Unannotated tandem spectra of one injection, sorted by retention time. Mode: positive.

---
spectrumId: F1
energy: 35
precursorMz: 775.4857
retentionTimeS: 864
msms:
  89.060: 69
  89.999: 27
  111.092: 100
  123.855: 45
  133.086: 49
  160.071: 45
  235.883: 54
  305.132: 60
  356.043: 71
  630.162: 55
  631.569: 68

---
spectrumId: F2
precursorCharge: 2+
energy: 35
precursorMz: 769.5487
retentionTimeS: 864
msms:
  133.086: 68
  173.459: 100
  177.112: 26
  199.126: 8
  221.139: 20
  245.303: 8
  459.736: 8
  493.319: 8
  757.209: 9
  761.037: 10
  1064.221: 8
  1135.187: 8
  1257.898: 11
  1477.205: 10

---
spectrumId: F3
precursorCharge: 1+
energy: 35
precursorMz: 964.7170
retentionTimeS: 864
msms:
  129.091: 64
  133.086: 100
  144.995: 48
  155.096: 57
  177.112: 92
  194.134: 60
  224.759: 82
  475.802: 71
  560.899: 78
  775.104: 81

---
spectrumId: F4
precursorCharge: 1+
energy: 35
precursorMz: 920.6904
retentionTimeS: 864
msms:
  117.881: 53
  133.086: 70
  141.185: 68
  165.091: 87
  261.271: 81
  305.209: 71
  325.837: 100
  364.687: 98
  406.204: 92
  585.442: 81
  614.445: 95
  656.575: 81
  686.037: 92
  868.229: 94

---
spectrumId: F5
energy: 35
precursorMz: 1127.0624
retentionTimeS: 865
msms:
  107.086: 100
  109.101: 93
  121.101: 52
  123.117: 56
  135.117: 92
  149.133: 97
  163.149: 69
  177.164: 64
  300.193: 59
  575.385: 60
  630.580: 57
  701.845: 56
  714.164: 71
  1098.289: 77

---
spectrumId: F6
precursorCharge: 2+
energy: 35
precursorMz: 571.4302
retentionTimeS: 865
msms:
  133.086: 68
  134.089: 12
  173.462: 100
  177.113: 37
  178.116: 13
  371.229: 12
  372.234: 20
  373.235: 18
  460.301: 11
  555.438: 25
  573.365: 44
  644.261: 9
  655.980: 9
  1132.130: 10

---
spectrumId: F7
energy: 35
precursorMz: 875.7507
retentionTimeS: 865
msms:
  143.969: 10
  165.091: 100
  167.140: 10
  206.827: 10
  223.051: 12
  225.872: 11
  352.372: 11
  425.324: 12
  429.374: 65
  450.694: 12
  575.505: 15
  576.505: 30
  640.904: 11
  687.493: 12

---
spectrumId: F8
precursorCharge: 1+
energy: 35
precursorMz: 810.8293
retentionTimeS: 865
msms:
  104.055: 3
  109.101: 6
  158.825: 5
  162.837: 5
  217.805: 6
  228.204: 6
  264.269: 7
  355.321: 7
  537.491: 20
  565.557: 100
  793.690: 8

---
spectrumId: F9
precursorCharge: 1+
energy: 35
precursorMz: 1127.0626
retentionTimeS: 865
msms:
  109.101: 61
  121.101: 55
  149.133: 97
  184.013: 69
  248.245: 78
  286.013: 82
  416.312: 78
  454.097: 87
  555.142: 88
  1000.212: 100
  1046.124: 83

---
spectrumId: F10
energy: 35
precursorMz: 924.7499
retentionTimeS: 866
msms:
  164.083: 10
  165.091: 16
  205.122: 3
  429.373: 3
  430.382: 100
  430.416: 3
  651.622: 2

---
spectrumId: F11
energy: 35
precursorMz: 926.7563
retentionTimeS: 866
msms:
  94.060: 9
  137.143: 12
  141.938: 12
  142.037: 12
  164.083: 22
  165.091: 65
  171.900: 15
  215.056: 16
  316.759: 19
  430.382: 98
  431.386: 100
  432.389: 48
  440.847: 17
  892.799: 20

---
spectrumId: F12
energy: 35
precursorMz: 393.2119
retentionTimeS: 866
msms:
  66.012: 8
  88.046: 8
  91.871: 8
  131.952: 9
  196.865: 9
  358.324: 9
  380.697: 9
  383.706: 9
  393.211: 100

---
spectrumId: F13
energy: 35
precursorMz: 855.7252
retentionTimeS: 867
msms:
  197.783: 9
  200.896: 11
  254.176: 9
  315.214: 11
  315.813: 11
  323.129: 19
  325.144: 18
  333.981: 11
  350.858: 9
  495.253: 11
  589.423: 21
  655.986: 12
  750.147: 12
  855.726: 100

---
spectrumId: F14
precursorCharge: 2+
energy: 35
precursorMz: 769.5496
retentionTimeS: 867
msms:
  133.086: 100
  173.461: 73
  175.097: 9
  177.112: 53
  199.126: 12
  221.139: 30
  309.193: 10
  341.342: 12
  385.369: 13
  761.538: 14
  769.549: 22
  1080.802: 10
  1093.678: 9
  1265.061: 10

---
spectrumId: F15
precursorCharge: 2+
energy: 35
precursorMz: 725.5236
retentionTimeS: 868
msms:
  131.070: 9
  133.086: 100
  134.089: 12
  173.457: 68
  173.467: 13
  177.113: 45
  178.116: 11
  199.126: 11
  221.139: 26
  283.176: 10
  341.343: 13
  385.369: 11
  873.547: 9
  1213.877: 9

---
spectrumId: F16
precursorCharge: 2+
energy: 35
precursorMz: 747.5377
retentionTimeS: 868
msms:
  133.086: 100
  173.461: 73
  175.097: 10
  177.112: 39
  221.139: 26
  290.590: 9
  385.369: 13
  548.335: 11
  730.544: 26
  739.021: 20
  992.747: 10
  1004.624: 13
  1124.823: 14
  1256.899: 10

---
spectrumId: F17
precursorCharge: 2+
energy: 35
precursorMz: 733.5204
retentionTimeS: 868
msms:
  133.086: 25
  146.215: 5
  173.460: 100
  182.131: 6
  202.718: 6
  224.115: 6
  315.714: 6
  399.680: 7
  407.480: 7
  510.057: 6
  735.762: 16
  1012.771: 7
  1042.544: 7
  1337.775: 7

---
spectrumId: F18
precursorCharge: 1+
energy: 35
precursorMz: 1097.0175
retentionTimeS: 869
msms:
  113.978: 28
  123.117: 36
  133.086: 100
  133.101: 61
  137.133: 42
  206.932: 45
  241.173: 54
  252.251: 56
  258.184: 56
  320.096: 50
  785.754: 59

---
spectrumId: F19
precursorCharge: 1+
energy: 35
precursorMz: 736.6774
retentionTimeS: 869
msms:
  93.118: 37
  102.921: 43
  119.973: 57
  288.044: 66
  333.398: 78
  344.243: 70
  408.424: 71
  635.387: 100

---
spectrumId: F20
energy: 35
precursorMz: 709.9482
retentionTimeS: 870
msms:
  89.060: 31
  133.087: 24
  330.274: 12
  383.144: 18
  383.461: 13
  384.149: 33
  439.208: 43
  440.211: 45
  495.271: 32
  496.275: 90
  552.337: 51
  607.397: 20
  608.401: 64
  664.464: 100

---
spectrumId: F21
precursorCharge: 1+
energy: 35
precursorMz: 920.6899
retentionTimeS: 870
msms:
  121.938: 56
  133.086: 100
  134.101: 61
  144.930: 63
  150.819: 79
  154.836: 66
  177.227: 73
  273.767: 79
  304.680: 75
  312.188: 91
  798.674: 100
  830.627: 99
  914.755: 98

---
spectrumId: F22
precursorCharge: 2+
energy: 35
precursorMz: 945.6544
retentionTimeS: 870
msms:
  158.683: 6
  163.217: 7
  173.453: 16
  173.463: 100
  184.622: 6
  207.880: 5
  229.071: 6
  328.957: 7
  333.054: 6
  601.644: 7
  890.126: 8
  1528.367: 8
  1842.518: 9

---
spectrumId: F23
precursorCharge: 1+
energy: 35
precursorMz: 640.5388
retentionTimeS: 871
msms:
  89.060: 100
  111.112: 43
  131.895: 37
  133.086: 70
  142.100: 39
  223.226: 41
  364.869: 35
  422.034: 38
  473.829: 40
  484.899: 47

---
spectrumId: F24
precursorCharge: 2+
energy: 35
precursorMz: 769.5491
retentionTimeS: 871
msms:
  133.086: 100
  173.455: 25
  173.465: 33
  177.113: 43
  199.126: 12
  221.139: 19
  283.175: 12
  341.343: 13
  385.370: 12
  761.035: 19
  761.534: 15
  769.548: 17
  916.567: 14
  1257.917: 12

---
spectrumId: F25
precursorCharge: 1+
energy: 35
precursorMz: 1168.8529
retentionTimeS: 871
msms:
  114.003: 34
  115.103: 41
  131.012: 42
  133.086: 100
  180.947: 50
  425.113: 55
  429.796: 51
  504.583: 65
  512.618: 57
  675.795: 65
  944.263: 64
  955.959: 63
  1104.158: 67

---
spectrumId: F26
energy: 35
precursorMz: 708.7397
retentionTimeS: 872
msms:
  133.086: 2
  227.201: 2
  251.048: 2
  277.216: 1
  327.078: 7
  383.142: 14
  439.205: 19
  495.267: 42
  551.329: 21
  607.393: 21
  663.455: 29
  670.859: 1
  691.465: 2
  708.739: 100

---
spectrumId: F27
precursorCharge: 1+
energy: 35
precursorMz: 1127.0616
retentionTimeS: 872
msms:
  110.937: 53
  120.094: 57
  123.117: 100
  133.086: 63
  235.874: 74
  340.057: 75
  377.151: 70
  385.191: 74
  395.191: 72
  445.495: 96
  446.400: 79
  459.447: 79
  480.093: 81
  606.864: 82

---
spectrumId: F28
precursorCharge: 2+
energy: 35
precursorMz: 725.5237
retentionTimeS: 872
msms:
  133.086: 100
  173.458: 71
  173.467: 14
  175.096: 8
  177.113: 37
  199.126: 10
  221.139: 29
  283.176: 10
  341.344: 15
  385.369: 9
  399.588: 8
  717.512: 12
  725.522: 20
  1036.781: 8

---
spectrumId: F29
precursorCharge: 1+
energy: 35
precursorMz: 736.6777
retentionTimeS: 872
msms:
  147.936: 1
  180.878: 1
  303.999: 1
  307.938: 1
  381.725: 1
  645.835: 1
  736.678: 100

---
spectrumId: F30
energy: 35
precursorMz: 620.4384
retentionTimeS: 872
msms:
  87.079: 32
  89.060: 100
  101.876: 36
  125.959: 33
  133.086: 79
  172.949: 34
  233.191: 43
  336.734: 36
  358.339: 35
  370.197: 35
  443.072: 32
  501.441: 36
  603.409: 75
  620.441: 99

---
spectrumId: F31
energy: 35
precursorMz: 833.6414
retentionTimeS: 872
msms:
  89.060: 100
  90.869: 30
  133.086: 55
  268.071: 55
  272.193: 67
  454.083: 56
  482.927: 66

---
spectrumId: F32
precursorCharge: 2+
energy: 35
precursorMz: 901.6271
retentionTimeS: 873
msms:
  173.460: 80
  173.993: 10
  176.767: 9
  190.009: 10
  243.507: 11
  251.401: 9
  304.997: 9
  476.787: 10
  524.005: 12
  603.536: 100
  1204.795: 15
  1343.935: 11
  1651.888: 13

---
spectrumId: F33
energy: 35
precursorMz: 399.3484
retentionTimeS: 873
msms:
  71.014: 32
  71.073: 27
  101.060: 44
  111.044: 43
  129.055: 43
  159.844: 33
  237.907: 36
  296.296: 100

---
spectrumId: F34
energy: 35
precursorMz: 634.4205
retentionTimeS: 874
msms:
  89.060: 46
  93.097: 38
  133.086: 43
  133.116: 36
  164.141: 33
  500.919: 39
  634.420: 100

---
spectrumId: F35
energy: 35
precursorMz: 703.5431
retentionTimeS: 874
msms:
  85.102: 10
  87.045: 19
  89.060: 100
  117.092: 11
  131.071: 6
  133.087: 76
  175.098: 6
  177.114: 32
  199.127: 9
  221.141: 16
  283.178: 5
  504.315: 5
  686.520: 11
  703.547: 16

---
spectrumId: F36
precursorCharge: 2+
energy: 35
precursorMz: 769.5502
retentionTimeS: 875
msms:
  131.070: 7
  133.086: 100
  173.455: 13
  173.465: 16
  177.112: 50
  199.126: 10
  221.139: 34
  283.176: 9
  309.191: 8
  341.343: 15
  385.369: 9
  761.537: 11
  769.548: 18
  916.572: 9

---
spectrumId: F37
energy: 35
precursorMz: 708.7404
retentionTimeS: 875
msms:
  95.051: 1
  133.087: 1
  193.114: 1
  227.201: 2
  327.080: 6
  383.143: 11
  439.205: 17
  495.268: 29
  551.330: 14
  607.393: 14
  648.044: 1
  663.456: 22
  691.468: 2
  708.740: 100

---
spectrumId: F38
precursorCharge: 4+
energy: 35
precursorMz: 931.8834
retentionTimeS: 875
msms:
  173.460: 47
  185.550: 2
  474.230: 3
  503.417: 3
  544.189: 3
  545.032: 3
  931.882: 100
  933.910: 3
  1439.155: 4
  1925.305: 3

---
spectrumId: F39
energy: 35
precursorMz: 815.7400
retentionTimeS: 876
msms:
  89.060: 1
  95.086: 1
  133.086: 1
  165.091: 1
  166.095: 1
  184.074: 5
  209.068: 1
  530.409: 2
  531.411: 3
  532.417: 3
  797.717: 1
  798.713: 32
  798.800: 1
  815.740: 100

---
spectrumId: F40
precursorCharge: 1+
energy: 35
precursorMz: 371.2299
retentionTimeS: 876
msms:
  89.060: 42
  101.060: 70
  129.055: 82
  133.086: 34
  147.066: 60
  202.201: 31
  268.264: 100
  345.281: 33

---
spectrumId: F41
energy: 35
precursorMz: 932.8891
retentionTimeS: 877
msms:
  95.086: 4
  97.961: 3
  109.101: 4
  151.036: 5
  243.245: 5
  722.034: 6
  932.887: 100

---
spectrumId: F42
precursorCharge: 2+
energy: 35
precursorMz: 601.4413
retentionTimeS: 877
msms:
  133.086: 45
  134.089: 10
  173.463: 100
  177.112: 28
  178.116: 14
  180.427: 8
  201.534: 10
  365.141: 9
  416.261: 11
  417.261: 23
  585.447: 15
  710.790: 8
  783.592: 10
  799.385: 8

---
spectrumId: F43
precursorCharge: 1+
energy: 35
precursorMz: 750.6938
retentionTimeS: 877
msms:
  89.060: 1
  120.974: 1
  136.069: 1
  143.167: 1
  210.937: 1
  213.170: 1
  261.197: 1
  282.866: 1
  409.133: 1
  436.394: 1
  445.398: 1
  488.394: 1
  638.790: 1
  750.693: 100

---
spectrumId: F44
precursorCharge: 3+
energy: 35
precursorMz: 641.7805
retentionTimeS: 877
msms:
  173.460: 100
  177.112: 17
  241.217: 10
  282.447: 8
  417.491: 9
  429.236: 8
  676.840: 8
  821.303: 9
  1072.231: 11
  1330.835: 10
  1879.651: 11
  1887.017: 12
  1909.215: 10
  1925.478: 15

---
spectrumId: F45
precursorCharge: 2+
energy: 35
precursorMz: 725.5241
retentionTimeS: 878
msms:
  133.086: 100
  173.462: 40
  177.113: 50
  199.126: 8
  221.139: 26
  283.175: 10
  341.343: 15
  353.218: 9
  385.370: 9
  725.524: 13
  960.596: 11
  1168.848: 9
  1169.857: 11
  1212.873: 9

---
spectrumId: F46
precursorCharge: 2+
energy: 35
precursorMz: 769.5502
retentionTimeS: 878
msms:
  133.086: 100
  173.453: 11
  173.462: 72
  177.113: 51
  199.126: 9
  221.139: 23
  341.343: 13
  385.371: 9
  397.246: 8
  761.538: 10
  769.546: 16
  1004.625: 9
  1137.700: 8
  1345.955: 8

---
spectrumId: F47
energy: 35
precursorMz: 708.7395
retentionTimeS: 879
msms:
  89.060: 6
  133.087: 3
  227.202: 8
  327.080: 24
  383.143: 47
  439.206: 55
  495.269: 83
  495.306: 5
  551.331: 41
  607.394: 49
  620.127: 3
  663.457: 69
  691.464: 4
  708.740: 100

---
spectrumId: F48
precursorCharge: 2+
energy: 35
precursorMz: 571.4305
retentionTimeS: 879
msms:
  133.086: 93
  134.089: 24
  147.346: 17
  147.357: 39
  147.376: 18
  173.462: 100
  177.112: 28
  372.232: 18
  373.235: 35
  554.349: 17
  555.436: 36
  573.365: 48
  666.901: 17
  758.616: 17

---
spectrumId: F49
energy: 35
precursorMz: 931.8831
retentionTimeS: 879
msms:
  129.108: 6
  133.086: 5
  140.975: 5
  149.118: 5
  183.225: 5
  199.960: 6
  220.776: 6
  251.305: 6
  278.794: 6
  532.687: 7
  593.802: 8
  698.941: 8
  758.486: 6
  931.880: 100

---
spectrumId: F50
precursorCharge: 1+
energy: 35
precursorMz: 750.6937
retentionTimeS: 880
msms:
  265.326: 1
  345.874: 1
  464.503: 1
  552.100: 1
  595.268: 1
  670.646: 1
  750.693: 100

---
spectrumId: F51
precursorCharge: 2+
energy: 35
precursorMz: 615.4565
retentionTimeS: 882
msms:
  133.086: 28
  173.452: 14
  173.462: 100
  177.113: 12
  198.634: 11
  265.372: 12
  289.019: 13
  321.816: 11
  332.509: 13
  483.165: 12
  494.309: 11
  570.048: 14
  617.411: 36
  617.584: 49

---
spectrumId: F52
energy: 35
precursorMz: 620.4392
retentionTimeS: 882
msms:
  89.060: 81
  133.086: 56
  227.201: 23
  277.217: 57
  413.671: 21
  603.411: 53
  620.442: 100

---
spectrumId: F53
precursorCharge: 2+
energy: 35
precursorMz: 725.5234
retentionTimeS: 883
msms:
  133.086: 54
  134.089: 11
  173.457: 100
  173.467: 28
  177.113: 29
  199.678: 8
  221.139: 8
  224.888: 8
  286.297: 8
  397.452: 8
  527.971: 8
  668.180: 8
  977.627: 9
  1154.763: 10

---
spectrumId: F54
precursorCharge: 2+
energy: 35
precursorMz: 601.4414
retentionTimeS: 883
msms:
  133.086: 64
  134.089: 20
  147.349: 18
  147.359: 44
  147.369: 19
  147.378: 17
  173.461: 100
  177.113: 21
  416.256: 22
  416.328: 17
  417.261: 19
  1013.230: 15
  1124.635: 16
  1130.905: 15

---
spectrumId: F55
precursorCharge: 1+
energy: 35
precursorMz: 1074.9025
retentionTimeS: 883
msms:
  107.086: 72
  131.053: 62
  133.101: 64
  182.788: 61
  198.807: 69
  310.980: 76
  379.854: 77
  483.729: 83
  571.900: 88
  585.966: 82
  666.098: 73
  834.163: 75
  873.977: 100
  953.703: 79

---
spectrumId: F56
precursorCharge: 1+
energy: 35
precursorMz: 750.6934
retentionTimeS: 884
msms:
  86.119: 2
  116.119: 2
  125.942: 2
  127.156: 2
  127.903: 2
  134.141: 2
  154.077: 2
  203.955: 3
  266.088: 3
  332.817: 3
  750.693: 100

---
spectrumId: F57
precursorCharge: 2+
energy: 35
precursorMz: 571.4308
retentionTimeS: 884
msms:
  133.086: 86
  134.089: 18
  173.458: 100
  177.113: 23
  335.209: 11
  371.229: 38
  372.232: 24
  373.235: 24
  555.437: 29
  573.365: 34
  573.512: 11
  591.282: 11
  703.337: 11
  752.566: 12

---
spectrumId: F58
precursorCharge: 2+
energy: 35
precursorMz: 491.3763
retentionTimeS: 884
msms:
  115.594: 8
  133.086: 53
  173.460: 100
  177.113: 18
  188.186: 10
  237.557: 12
  262.440: 11
  283.175: 11
  366.071: 12
  370.861: 10
  389.956: 11
  790.424: 12
  939.953: 15
  948.713: 14

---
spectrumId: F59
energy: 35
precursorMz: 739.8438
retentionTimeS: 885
msms:
  89.060: 50
  93.079: 40
  100.099: 48
  133.086: 81
  143.041: 58
  186.024: 71
  222.926: 71
  362.664: 79
  462.454: 90
  658.685: 82
  680.216: 83
  711.846: 100

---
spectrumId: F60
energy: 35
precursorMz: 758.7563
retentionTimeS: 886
msms:
  102.940: 1
  104.001: 1
  159.995: 2
  163.192: 2
  269.780: 2
  283.264: 3
  294.060: 2
  299.061: 2
  335.299: 2
  378.805: 3
  581.442: 2
  652.816: 2
  704.083: 2
  758.755: 100

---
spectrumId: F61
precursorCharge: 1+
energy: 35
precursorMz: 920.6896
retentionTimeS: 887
msms:
  101.964: 23
  105.875: 27
  106.911: 28
  112.874: 27
  118.890: 29
  127.100: 32
  133.086: 100
  143.987: 36
  153.823: 37
  157.062: 35
  430.408: 43
  670.663: 45
  812.655: 44

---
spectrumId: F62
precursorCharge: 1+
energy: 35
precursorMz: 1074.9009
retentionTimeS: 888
msms:
  121.083: 67
  152.184: 66
  211.963: 81
  333.129: 77
  341.920: 79
  473.028: 82
  534.392: 90
  646.886: 82
  835.719: 90
  994.306: 100

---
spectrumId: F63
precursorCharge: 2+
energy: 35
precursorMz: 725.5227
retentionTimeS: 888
msms:
  133.086: 12
  147.156: 8
  149.806: 7
  152.718: 7
  163.701: 9
  173.459: 100
  175.230: 8
  177.112: 9
  331.763: 10
  709.615: 14
  727.689: 21
  915.563: 11
  1248.068: 10
  1364.993: 11

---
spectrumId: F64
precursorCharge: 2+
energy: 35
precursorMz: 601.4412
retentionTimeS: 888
msms:
  133.086: 52
  147.345: 18
  147.355: 40
  147.365: 29
  147.376: 18
  147.384: 14
  173.459: 100
  177.112: 33
  316.043: 15
  409.542: 14
  416.258: 15
  417.260: 37
  585.448: 23
  1100.150: 15

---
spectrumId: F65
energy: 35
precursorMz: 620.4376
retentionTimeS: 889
msms:
  89.060: 46
  112.069: 11
  114.999: 13
  121.065: 12
  133.086: 45
  152.197: 11
  205.970: 13
  227.201: 20
  232.263: 11
  233.191: 12
  277.217: 15
  463.558: 11
  603.411: 42
  620.442: 100

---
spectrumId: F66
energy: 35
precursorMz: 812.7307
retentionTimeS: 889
msms:
  95.085: 2
  96.951: 1
  113.932: 2
  277.165: 2
  329.847: 3
  398.468: 3
  412.908: 3
  529.404: 10
  722.606: 3
  795.702: 45
  812.728: 100

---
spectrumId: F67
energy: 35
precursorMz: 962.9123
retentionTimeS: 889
msms:
  111.850: 18
  115.075: 16
  175.177: 25
  187.891: 25
  237.275: 27
  359.153: 32
  487.427: 28
  496.314: 29
  520.129: 33
  577.520: 74
  663.629: 100
  689.644: 73
  691.662: 70

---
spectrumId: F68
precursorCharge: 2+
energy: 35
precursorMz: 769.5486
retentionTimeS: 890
msms:
  133.086: 100
  173.456: 56
  173.466: 29
  177.112: 42
  199.126: 10
  221.139: 30
  229.652: 10
  309.192: 12
  341.342: 11
  385.368: 14
  761.034: 15
  769.548: 22
  960.603: 12
  1212.887: 11

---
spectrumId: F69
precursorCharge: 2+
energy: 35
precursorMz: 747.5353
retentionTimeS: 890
msms:
  133.086: 39
  134.090: 7
  143.651: 7
  162.123: 6
  173.458: 100
  177.113: 13
  221.138: 11
  242.562: 10
  266.168: 8
  311.038: 8
  317.668: 8
  731.544: 20
  809.528: 9
  1302.954: 9

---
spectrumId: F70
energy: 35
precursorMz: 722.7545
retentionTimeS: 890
msms:
  142.186: 2
  271.727: 3
  306.937: 3
  423.389: 3
  439.205: 3
  495.267: 4
  551.329: 3
  607.393: 3
  634.872: 3
  663.456: 3
  722.755: 100

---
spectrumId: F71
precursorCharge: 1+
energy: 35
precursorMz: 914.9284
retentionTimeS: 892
msms:
  95.086: 95
  97.101: 40
  116.134: 51
  119.086: 48
  135.820: 48
  193.242: 69
  223.898: 60
  282.892: 65
  452.054: 87
  595.153: 82
  664.630: 85
  714.763: 74
  863.889: 82
  881.900: 100

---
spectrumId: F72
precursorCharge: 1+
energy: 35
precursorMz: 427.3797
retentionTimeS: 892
msms:
  89.039: 87
  125.151: 100
  147.066: 91
  240.001: 84

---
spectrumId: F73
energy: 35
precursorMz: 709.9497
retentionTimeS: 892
msms:
  89.060: 32
  133.087: 23
  328.085: 14
  383.146: 23
  384.147: 18
  439.206: 22
  440.211: 39
  495.271: 41
  496.274: 87
  497.276: 12
  551.332: 17
  552.338: 52
  608.400: 64
  664.464: 100

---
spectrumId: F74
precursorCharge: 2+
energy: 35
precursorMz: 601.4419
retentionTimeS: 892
msms:
  133.086: 44
  173.454: 43
  173.464: 100
  177.113: 13
  215.838: 8
  269.690: 9
  284.287: 8
  291.984: 10
  416.260: 13
  433.530: 12
  465.556: 10
  529.595: 11
  874.110: 10
  1181.433: 10

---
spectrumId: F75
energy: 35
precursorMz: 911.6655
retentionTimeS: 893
msms:
  106.027: 7
  109.879: 7
  115.128: 6
  129.007: 8
  143.057: 8
  292.338: 10
  453.417: 12
  483.323: 12
  549.847: 11
  561.511: 11
  911.665: 100

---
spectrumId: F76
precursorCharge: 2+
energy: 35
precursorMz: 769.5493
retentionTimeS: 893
msms:
  133.086: 100
  173.461: 71
  177.112: 48
  221.139: 21
  283.177: 9
  341.342: 13
  353.218: 8
  761.034: 16
  769.549: 27
  960.599: 7
  1004.621: 10
  1049.652: 10
  1300.932: 8
  1301.924: 11

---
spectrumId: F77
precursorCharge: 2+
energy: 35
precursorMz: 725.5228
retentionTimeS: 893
msms:
  133.086: 49
  173.460: 100
  177.113: 29
  179.882: 7
  197.486: 6
  198.623: 6
  221.138: 10
  249.239: 7
  297.317: 8
  321.592: 7
  377.139: 7
  591.930: 7
  733.231: 8
  1260.043: 9

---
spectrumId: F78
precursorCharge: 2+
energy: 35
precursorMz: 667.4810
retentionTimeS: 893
msms:
  133.086: 15
  173.462: 100
  177.113: 9
  211.682: 6
  240.181: 7
  283.263: 11
  311.295: 7
  413.462: 6
  505.388: 8
  893.226: 7
  922.589: 9
  963.887: 9
  1004.060: 7
  1060.795: 10

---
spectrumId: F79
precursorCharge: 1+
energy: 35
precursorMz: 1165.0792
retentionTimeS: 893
msms:
  109.102: 68
  119.085: 59
  121.101: 100
  123.117: 58
  147.117: 61
  149.133: 49
  194.098: 51
  245.924: 49
  253.941: 54
  345.136: 56
  483.776: 69
  519.924: 61
  911.270: 61
  1043.367: 58

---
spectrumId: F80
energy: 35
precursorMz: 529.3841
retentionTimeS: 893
msms:
  89.060: 100
  133.086: 53
  220.871: 35
  278.894: 32
  488.242: 34

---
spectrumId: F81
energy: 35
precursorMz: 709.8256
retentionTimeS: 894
msms:
  89.060: 21
  133.087: 18
  327.081: 16
  383.143: 12
  384.148: 25
  439.208: 28
  440.211: 36
  495.272: 37
  496.274: 70
  551.334: 17
  552.338: 42
  607.397: 13
  608.401: 62
  664.464: 100

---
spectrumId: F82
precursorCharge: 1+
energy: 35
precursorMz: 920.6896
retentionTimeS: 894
msms:
  128.969: 43
  131.018: 45
  133.086: 100
  134.845: 50
  167.962: 53
  223.989: 54
  224.795: 58
  264.287: 55
  280.068: 65
  370.863: 57
  505.220: 64
  533.835: 64
  567.196: 63
  825.745: 68

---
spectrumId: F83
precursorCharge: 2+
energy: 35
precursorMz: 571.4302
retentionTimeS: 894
msms:
  133.086: 100
  134.089: 22
  147.348: 19
  147.358: 34
  147.368: 21
  147.378: 19
  173.456: 54
  173.465: 24
  177.112: 38
  221.139: 21
  371.229: 22
  372.232: 25
  555.436: 34
  573.364: 63

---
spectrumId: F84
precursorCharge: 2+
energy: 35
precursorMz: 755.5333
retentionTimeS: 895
msms:
  133.086: 16
  173.459: 100
  177.112: 9
  183.850: 6
  201.438: 7
  218.669: 6
  219.926: 6
  221.139: 9
  291.893: 6
  373.682: 7
  405.777: 7
  1186.106: 8
  1277.328: 8
  1366.241: 7

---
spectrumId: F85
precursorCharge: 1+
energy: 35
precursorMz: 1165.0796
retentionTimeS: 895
msms:
  109.101: 93
  121.101: 93
  135.117: 100
  149.133: 67
  221.923: 54
  261.969: 66
  344.957: 68
  365.395: 71
  603.445: 65
  606.600: 61
  612.255: 86
  689.266: 62
  737.244: 67
  960.105: 78

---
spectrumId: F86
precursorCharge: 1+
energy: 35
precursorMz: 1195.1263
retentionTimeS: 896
msms:
  119.086: 71
  121.101: 100
  123.117: 89
  141.944: 60
  254.056: 68
  255.718: 69
  314.804: 67
  328.754: 86
  446.772: 84
  458.990: 85
  483.207: 84
  664.966: 74
  757.973: 75
  933.159: 88

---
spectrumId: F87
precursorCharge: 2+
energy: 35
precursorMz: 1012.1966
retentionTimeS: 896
msms:
  173.456: 100
  173.466: 52
  328.705: 14
  691.131: 13
  817.045: 13
  824.955: 14
  915.102: 15
  939.057: 12
  1141.516: 14

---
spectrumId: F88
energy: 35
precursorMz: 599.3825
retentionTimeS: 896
msms:
  89.060: 100
  133.086: 88
  138.910: 30
  156.019: 32
  380.443: 36
  461.126: 37
  482.455: 34
  486.343: 37

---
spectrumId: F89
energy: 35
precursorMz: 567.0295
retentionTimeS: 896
msms:
  82.947: 51
  89.060: 100
  96.026: 60
  100.047: 49
  118.839: 48
  133.086: 55
  188.082: 46
  206.897: 56
  226.952: 62
  311.313: 54

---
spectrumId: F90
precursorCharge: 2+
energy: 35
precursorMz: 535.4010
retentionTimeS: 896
msms:
  133.086: 23
  145.078: 7
  150.561: 7
  173.458: 100
  177.113: 9
  251.230: 8
  280.204: 8
  282.280: 18
  303.862: 7
  308.698: 9
  353.768: 8
  457.904: 9
  537.343: 12
  967.126: 9

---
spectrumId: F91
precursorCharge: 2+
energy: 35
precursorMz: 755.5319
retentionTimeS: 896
msms:
  153.483: 11
  161.771: 11
  173.454: 48
  173.464: 100
  275.477: 12
  310.727: 11
  350.495: 11
  527.244: 12
  624.100: 12
  757.741: 16
  780.237: 13
  921.559: 12
  1093.865: 14
  1460.002: 13

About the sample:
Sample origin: Homo sapiens
Mass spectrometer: Obitrap ID-X Tribrid
Study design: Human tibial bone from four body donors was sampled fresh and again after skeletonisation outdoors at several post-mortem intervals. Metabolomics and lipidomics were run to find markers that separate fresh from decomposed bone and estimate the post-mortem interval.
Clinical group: deceased body donor
Method: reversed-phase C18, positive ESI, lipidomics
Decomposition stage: Skeletonised
Time: 219 days post-mortem
Material: tibial bone
Title: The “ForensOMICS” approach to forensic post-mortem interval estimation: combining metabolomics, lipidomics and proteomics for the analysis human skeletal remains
